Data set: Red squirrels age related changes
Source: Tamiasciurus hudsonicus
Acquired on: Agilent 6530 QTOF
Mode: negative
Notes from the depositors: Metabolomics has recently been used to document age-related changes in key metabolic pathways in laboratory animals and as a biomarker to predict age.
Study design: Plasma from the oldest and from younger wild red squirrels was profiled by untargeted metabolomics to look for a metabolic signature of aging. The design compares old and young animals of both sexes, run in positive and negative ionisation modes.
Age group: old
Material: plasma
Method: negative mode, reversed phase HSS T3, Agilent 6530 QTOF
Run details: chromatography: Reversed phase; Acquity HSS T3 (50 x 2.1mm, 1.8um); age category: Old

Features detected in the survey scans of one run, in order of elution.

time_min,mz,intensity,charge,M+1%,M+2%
13.60,273.170,1.8e3,-,-,-
13.62,381.159,3.5e3,-,-,-
13.65,409.132,3.3e3,-,-,-
13.65,173.118,3.1e3,-,-,-
13.65,443.176,2.5e3,1,29,-
13.65,581.258,6.8e3,1,31,13
13.65,401.167,4.1e3,-,-,-
13.65,529.265,3.5e3,1,41,-
13.65,571.229,2.6e3,1,38,-
13.66,327.143,3.3e3,-,-,-
13.67,169.086,4.5e3,-,-,-
13.68,507.223,4.4e3,1,35,-
13.69,199.133,2.4e3,-,-,-
13.70,427.163,2.2e3,-,-,-
13.74,309.983,2.1e3,-,-,-
13.75,253.105,5.8e3,-,-,-
13.75,523.219,2.3e3,-,-,-
13.75,349.197,5.4e3,1,26,-
13.75,187.131,2.5e3,1,15,-
13.75,243.077,2.4e3,-,-,-
13.76,351.216,3.8e3,1,19,-
13.79,327.145,4.7e3,1,19,-
13.80,455.189,1.9e3,1,28,-
13.80,525.239,9.9e3,1,27,-
13.83,419.228,4.6e3,1,31,-
13.85,381.226,1.8e3,1,29,-
13.86,349.192,1.8e3,-,-,-
13.87,303.145,5.4e3,1,18,-
13.87,375.181,3.4e3,1,24,-
13.88,339.051,4.2e3,1,18,-
13.88,561.231,3.5e3,1,31,24
13.88,349.187,2.0e3,-,-,-
13.88,290.144,1.7e3,-,-,-
13.89,365.196,2.3e3,1,32,-
13.90,377.195,2.1e3,1,26,-
13.90,134.867,1.9e3,-,-,-
13.90,453.175,1.8e3,1,30,-
13.94,527.252,4.5e3,-,-,-
13.95,443.173,3.6e3,1,29,-
13.95,327.145,2.0e3,1,23,-
13.95,529.264,3.2e3,-,-,-
13.99,509.239,1.1e4,1,34,-
13.99,353.232,2.1e3,1,25,-
13.99,523.224,2.0e3,-,-,-
14.00,571.230,2.3e3,1,27,43
14.01,581.258,6.4e3,1,33,12
14.02,381.228,3.8e3,1,22,-
14.02,475.195,2.9e3,-,-,-
14.02,263.069,2.2e3,1,19,-
14.03,525.264,4.7e3,1,31,-
14.04,424.197,4.9e3,1,31,12
14.04,493.155,4.1e3,1,37,-
14.04,331.192,3.9e3,1,30,-
14.04,486.068,2.5e3,-,-,-
14.04,488.068,1.9e3,-,-,-
14.05,473.186,1.7e3,1,26,-
14.06,711.285,6.6e3,1,36,-
14.06,349.202,4.8e3,1,26,-
14.06,344.148,3.6e3,2,37,-
14.07,335.171,6.8e3,1,23,-
14.07,303.145,3.1e3,1,21,-
14.08,229.144,8.3e3,1,15,-
14.10,385.186,4.4e3,1,25,-
14.11,709.270,6.3e3,1,39,-
14.11,164.835,2.2e3,-,-,-
14.11,668.336,1.7e3,-,-,-
14.12,561.232,1.1e4,1,40,11
14.12,987.494,3.7e3,1,57,22
14.13,551.204,4.0e3,1,29,37
14.13,183.102,2.4e3,-,-,-
14.13,629.217,1.9e3,1,38,-
14.14,343.141,5.0e3,-,-,-
14.15,431.228,3.3e3,1,28,-
14.15,157.087,2.0e3,-,-,-
14.18,377.181,7.4e3,1,22,-
14.20,491.229,7.0e3,1,33,-
14.21,523.220,9.2e3,1,28,-
14.22,591.213,1.8e3,-,-,-
14.23,187.098,2.1e3,-,-,-
14.25,320.155,2.0e3,1,19,-
14.26,499.291,4.1e3,1,42,-
14.27,215.128,2.1e3,-,-,-
14.27,207.051,1.9e3,-,-,-
14.28,183.102,3.7e3,-,-,-
14.28,417.133,2.0e3,-,-,-
14.30,427.160,5.6e3,1,23,-
14.30,667.333,3.7e3,-,-,-
14.31,134.865,1.9e3,-,-,-
14.33,401.182,1.8e3,1,23,-
14.34,213.113,9.0e3,1,14,-
14.34,479.228,2.7e3,1,28,-
14.34,199.134,1.8e3,-,-,-
14.34,411.136,1.7e3,-,-,-
14.35,225.113,7.9e3,1,18,-
14.35,246.153,5.9e3,1,24,7
14.35,228.160,3.5e3,-,-,-
14.36,344.146,1.0e4,2,25,-
14.36,692.309,1.9e3,-,-,-
14.38,327.145,5.3e3,-,-,-
14.38,525.246,3.6e3,-,-,-
14.40,685.272,4.4e3,-,-,-
14.40,351.217,2.5e3,1,27,-
14.42,521.239,3.5e3,1,34,-
14.43,387.185,1.9e3,1,30,-
14.44,363.202,5.0e3,1,20,-
14.44,529.264,2.9e3,-,-,-
14.45,335.171,3.0e3,1,21,-
14.45,523.231,1.9e3,-,-,-
14.45,134.865,2.0e3,-,-,-
14.48,173.118,7.2e3,1,9,-
14.48,273.170,1.8e3,-,-,-
14.49,687.287,1.1e4,1,38,-
14.49,214.087,3.9e3,-,-,-
14.50,525.240,5.7e3,-,-,-
14.51,387.202,2.7e3,-,-,-
14.52,709.269,1.7e3,-,-,-
14.55,673.308,1.7e3,1,36,-
14.55,507.224,9.7e3,1,30,-
14.56,505.208,2.5e3,1,31,-
14.59,377.197,1.0e4,1,23,9
14.59,523.223,3.4e3,1,30,-
14.59,344.147,3.1e3,-,-,-
14.60,344.150,2.8e3,-,-,-
14.61,539.250,4.8e3,1,27,25
14.62,347.185,1.9e3,-,-,-
14.63,229.144,4.5e3,1,20,-
14.63,327.145,3.5e3,-,-,-
14.63,491.229,2.0e3,1,37,-
14.63,549.230,1.9e3,1,34,-
14.63,221.082,1.8e3,-,-,-
14.64,213.113,2.6e3,-,-,-
14.66,363.202,7.5e3,1,21,-
14.67,321.077,6.8e3,-,-,-
14.67,515.286,6.4e3,1,34,9
14.67,667.333,4.9e3,1,37,-
14.67,331.190,1.7e3,1,24,-
14.71,479.228,1.7e3,1,46,-
14.73,265.851,1.8e3,-,-,-
14.76,219.847,2.1e3,-,-,-
14.76,409.222,1.8e3,1,30,-
14.77,213.149,2.0e3,-,-,-
14.78,329.162,2.9e3,1,20,-
14.80,387.202,3.6e3,1,24,-
14.81,529.261,2.7e3,1,32,-
14.81,289.068,2.2e3,1,15,-
14.83,349.201,2.4e3,-,-,-
14.84,579.243,6.8e3,1,30,-
14.86,441.177,2.3e3,-,-,-
14.87,491.228,6.2e3,1,32,-
14.87,547.218,3.3e3,1,30,-
14.89,569.258,4.6e3,1,30,-
14.89,653.353,3.9e3,1,40,-
14.91,585.258,2.6e3,1,36,14
14.92,429.210,3.2e3,1,32,-
14.93,233.093,2.3e3,-,-,-
14.95,349.191,2.2e3,-,-,-
14.98,467.192,2.5e3,1,34,-
15.00,172.106,2.0e3,-,-,-
15.01,387.202,1.1e4,1,20,8
15.02,253.144,2.7e3,-,-,-
15.03,225.113,3.8e3,-,-,-
15.03,181.123,1.8e3,-,-,-
15.05,579.245,4.3e3,1,32,-
15.06,345.157,3.8e3,1,23,-
15.07,523.225,6.8e3,1,26,-
15.07,197.118,5.1e3,1,16,-
15.07,251.093,5.0e3,-,-,-
15.07,383.119,2.3e3,-,-,-
15.07,241.062,2.1e3,-,-,-
15.08,237.111,2.8e3,-,-,-
15.09,481.244,3.8e3,1,32,-
15.09,423.150,3.4e3,1,29,-
15.10,525.247,7.9e3,1,32,-
15.10,505.208,7.1e3,1,30,-
15.11,317.161,2.7e3,1,19,-
15.11,343.141,3.1e3,-,-,-
15.12,226.144,9.0e3,-,-,-
15.14,581.258,5.4e3,1,32,13
15.14,433.241,2.3e3,1,23,-
15.14,571.228,2.1e3,1,40,-
15.14,281.143,1.9e3,-,-,-
15.15,361.201,3.2e3,1,24,-
15.15,573.207,2.7e3,1,30,-
15.15,526.260,2.2e3,-,-,-
15.17,673.307,7.0e3,1,33,11
15.17,527.243,1.9e3,1,39,-
15.18,493.245,6.9e3,1,35,20
15.18,351.217,3.6e3,1,21,-
15.19,427.197,4.3e3,1,31,-
15.19,365.194,2.7e3,1,27,-
15.19,491.228,1.9e3,1,39,-
15.21,129.092,6.1e3,1,11,-
15.21,359.102,3.7e3,-,-,-
15.21,365.122,3.3e3,1,24,-
15.21,374.068,2.0e3,1,27,-
15.21,355.089,1.7e3,-,-,-
15.21,265.121,6.8e3,1,18,40
15.21,354.009,5.9e3,1,36,65
15.21,287.103,5.9e3,-,-,-
15.21,415.196,5.8e3,1,19,-
